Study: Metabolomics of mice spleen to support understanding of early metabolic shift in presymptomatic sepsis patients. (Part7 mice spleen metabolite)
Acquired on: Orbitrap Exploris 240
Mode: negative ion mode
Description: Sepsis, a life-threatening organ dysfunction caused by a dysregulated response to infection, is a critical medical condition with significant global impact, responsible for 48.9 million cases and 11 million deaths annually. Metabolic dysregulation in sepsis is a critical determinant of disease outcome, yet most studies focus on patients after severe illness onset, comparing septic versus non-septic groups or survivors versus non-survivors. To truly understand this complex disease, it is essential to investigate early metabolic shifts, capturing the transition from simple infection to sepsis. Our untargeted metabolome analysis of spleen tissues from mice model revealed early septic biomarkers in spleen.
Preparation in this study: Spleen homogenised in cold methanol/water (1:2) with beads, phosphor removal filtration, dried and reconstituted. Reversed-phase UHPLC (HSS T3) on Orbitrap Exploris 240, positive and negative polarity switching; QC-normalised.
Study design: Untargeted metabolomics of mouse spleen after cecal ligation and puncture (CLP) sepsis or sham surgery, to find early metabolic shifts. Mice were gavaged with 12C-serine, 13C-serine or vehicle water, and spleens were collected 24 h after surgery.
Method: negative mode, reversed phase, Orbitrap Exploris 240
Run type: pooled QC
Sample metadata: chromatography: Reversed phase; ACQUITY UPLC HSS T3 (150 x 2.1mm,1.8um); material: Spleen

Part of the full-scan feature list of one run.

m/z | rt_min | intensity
279.027 | 1.13 | 1.9e5
171.006 | 1.13 | 1.9e5
155.866 | 1.13 | 1.8e5
127.870 | 1.13 | 1.8e5
203.087 | 1.13 | 1.3e5
201.071 | 1.13 | 1.2e5
105.039 | 1.13 | 1.1e5
244.963 | 1.13 | 1.0e5
203.074 | 1.13 | 7.4e4
129.019 | 1.14 | 4.4e5
113.036 | 1.14 | 3.3e5
499.052 | 1.14 | 3.2e5
255.822 | 1.14 | 3.1e5
115.004 | 1.14 | 3.0e5
273.824 | 1.14 | 2.7e5
87.009 | 1.14 | 2.3e5
251.018 | 1.14 | 2.1e5
114.020 | 1.14 | 2.0e5
124.001 | 1.14 | 1.9e5
126.012 | 1.14 | 1.5e5
218.034 | 1.14 | 1.4e5
221.984 | 1.14 | 1.3e5
215.869 | 1.14 | 1.3e5
191.995 | 1.14 | 1.2e5
99.009 | 1.14 | 9.1e4
85.029 | 1.14 | 8.5e4
217.866 | 1.14 | 7.4e4
71.014 | 1.14 | 5.6e4
273.157 | 1.15 | 4.1e5
260.125 | 1.15 | 4.1e5
432.088 | 1.15 | 3.7e5
246.146 | 1.15 | 3.6e5
193.035 | 1.15 | 3.2e5
111.009 | 1.15 | 2.5e5
242.115 | 1.15 | 2.4e5
269.938 | 1.15 | 1.7e5
178.815 | 1.15 | 1.6e5
272.958 | 1.15 | 1.2e5
316.082 | 1.15 | 8.8e4
175.942 | 1.16 | 5.3e5
233.930 | 1.16 | 4.8e5
141.936 | 1.16 | 3.6e5
142.944 | 1.16 | 2.7e5
343.093 | 1.16 | 2.4e5
205.035 | 1.16 | 1.8e5
172.830 | 1.16 | 1.4e5
267.072 | 1.16 | 1.4e5
96.960 | 1.16 | 1.4e5
133.014 | 1.16 | 1.3e5
177.913 | 1.16 | 1.2e5
158.931 | 1.16 | 1.2e5
300.049 | 1.16 | 1.2e5
310.941 | 1.16 | 1.1e5
168.981 | 1.16 | 8.4e4
269.089 | 1.16 | 7.7e4
100.934 | 1.16 | 7.1e4
186.934 | 1.17 | 4.2e5
189.940 | 1.17 | 3.7e5
129.936 | 1.17 | 2.5e5
366.109 | 1.17 | 2.1e5
170.833 | 1.17 | 1.9e5
221.903 | 1.17 | 1.8e5
181.029 | 1.17 | 1.6e5
299.919 | 1.17 | 1.1e5
274.974 | 1.17 | 9.7e4
200.068 | 1.17 | 7.7e4
203.937 | 1.17 | 6.7e4
245.089 | 1.18 | 2.0e5
166.018 | 1.18 | 1.6e5
211.084 | 1.18 | 1.6e5
238.051 | 1.18 | 1.0e5
248.922 | 1.18 | 6.0e4
258.979 | 1.19 | 4.4e5
127.051 | 1.19 | 3.2e5
316.001 | 1.19 | 2.2e5
248.108 | 1.19 | 1.6e5
103.004 | 1.19 | 1.6e5
285.990 | 1.19 | 1.2e5
226.039 | 1.19 | 8.6e4
255.110 | 1.20 | 4.4e5
101.072 | 1.20 | 2.9e5
163.025 | 1.20 | 1.9e5
124.991 | 1.20 | 1.8e5
113.072 | 1.20 | 1.8e5
184.073 | 1.20 | 1.5e5
269.995 | 1.20 | 1.4e5
176.070 | 1.20 | 1.3e5
217.976 | 1.20 | 5.9e4
156.078 | 1.21 | 1.8e5
298.115 | 1.21 | 1.7e5
355.136 | 1.21 | 1.7e5
282.121 | 1.21 | 1.5e5
174.102 | 1.21 | 9.1e4
347.216 | 1.21 | 8.0e4
273.030 | 1.21 | 7.4e4
286.974 | 1.22 | 4.8e5
151.077 | 1.22 | 4.1e5
403.149 | 1.22 | 3.6e5
245.971 | 1.22 | 2.9e5
363.122 | 1.22 | 2.7e5
353.089 | 1.22 | 1.8e5
152.996 | 1.22 | 1.6e5
154.015 | 1.22 | 1.1e5
251.079 | 1.22 | 1.1e5
315.081 | 1.22 | 8.4e4
85.947 | 1.22 | 8.0e4
147.043 | 1.22 | 7.8e4
75.009 | 1.22 | 6.9e4
330.178 | 1.22 | 6.3e4
253.979 | 1.22 | 5.9e4
143.035 | 1.22 | 5.7e4
323.079 | 1.24 | 4.3e5
259.105 | 1.24 | 4.0e5
393.132 | 1.24 | 3.0e5
347.018 | 1.24 | 2.4e5
383.100 | 1.24 | 2.1e5
366.109 | 1.24 | 2.0e5
253.050 | 1.24 | 1.5e5
346.011 | 1.24 | 1.4e5
268.105 | 1.24 | 1.3e5
181.072 | 1.24 | 1.3e5
161.046 | 1.24 | 1.2e5
369.122 | 1.24 | 1.2e5
113.024 | 1.24 | 1.1e5
322.083 | 1.24 | 1.1e5
319.984 | 1.24 | 7.4e4
331.056 | 1.24 | 6.0e4
224.804 | 1.25 | 4.7e5
226.801 | 1.25 | 3.7e5
217.048 | 1.25 | 2.4e5
235.942 | 1.25 | 1.1e5
306.969 | 1.25 | 1.0e5
228.799 | 1.25 | 5.7e4
260.137 | 1.26 | 4.1e5
275.054 | 1.26 | 3.3e5
283.105 | 1.26 | 1.7e5
427.127 | 1.26 | 1.4e5
239.077 | 1.26 | 1.3e5
277.051 | 1.26 | 1.1e5
353.070 | 1.26 | 1.0e5
288.132 | 1.26 | 9.6e4
339.111 | 1.26 | 6.7e4
336.979 | 1.26 | 6.6e4
445.168 | 1.26 | 5.8e4
397.116 | 1.27 | 3.7e5
101.024 | 1.27 | 1.8e5
300.076 | 1.27 | 1.5e5
415.157 | 1.27 | 1.4e5
385.147 | 1.27 | 1.2e5
396.120 | 1.27 | 1.1e5
293.944 | 1.27 | 8.5e4
260.941 | 1.27 | 7.7e4
209.067 | 1.28 | 5.2e5
230.126 | 1.28 | 3.5e5
247.041 | 1.28 | 3.5e5
308.099 | 1.28 | 3.4e5
194.103 | 1.28 | 3.2e5
119.035 | 1.28 | 2.6e5
88.040 | 1.28 | 1.5e5
287.147 | 1.28 | 1.5e5
71.014 | 1.28 | 1.5e5
159.078 | 1.28 | 1.1e5
256.050 | 1.28 | 6.5e4
185.057 | 1.28 | 6.3e4
155.874 | 1.29 | 2.3e5
157.872 | 1.29 | 1.6e5
244.877 | 1.29 | 1.4e5
246.874 | 1.29 | 1.0e5
157.845 | 1.29 | 8.3e4
277.973 | 1.29 | 6.3e4
159.842 | 1.29 | 5.8e4
303.921 | 1.30 | 4.4e5
272.055 | 1.30 | 3.9e5
267.944 | 1.30 | 3.0e5
350.071 | 1.30 | 1.6e5
195.811 | 1.30 | 1.6e5
236.078 | 1.30 | 1.3e5
293.013 | 1.30 | 1.2e5
329.948 | 1.30 | 1.2e5
207.837 | 1.30 | 1.2e5
269.942 | 1.30 | 1.0e5
293.971 | 1.30 | 9.8e4
214.997 | 1.30 | 9.5e4
339.898 | 1.30 | 8.3e4
174.088 | 1.30 | 8.3e4
299.073 | 1.30 | 7.5e4
297.955 | 1.30 | 7.4e4
234.056 | 1.30 | 7.0e4
164.039 | 1.30 | 7.0e4
341.895 | 1.30 | 6.8e4
116.035 | 1.30 | 6.7e4
125.873 | 1.31 | 2.1e5
197.808 | 1.31 | 1.9e5
207.045 | 1.31 | 1.5e5
335.929 | 1.31 | 1.4e5
205.840 | 1.31 | 1.1e5
255.822 | 1.31 | 1.1e5
257.819 | 1.31 | 8.9e4
183.848 | 1.31 | 8.9e4
126.881 | 1.31 | 8.3e4
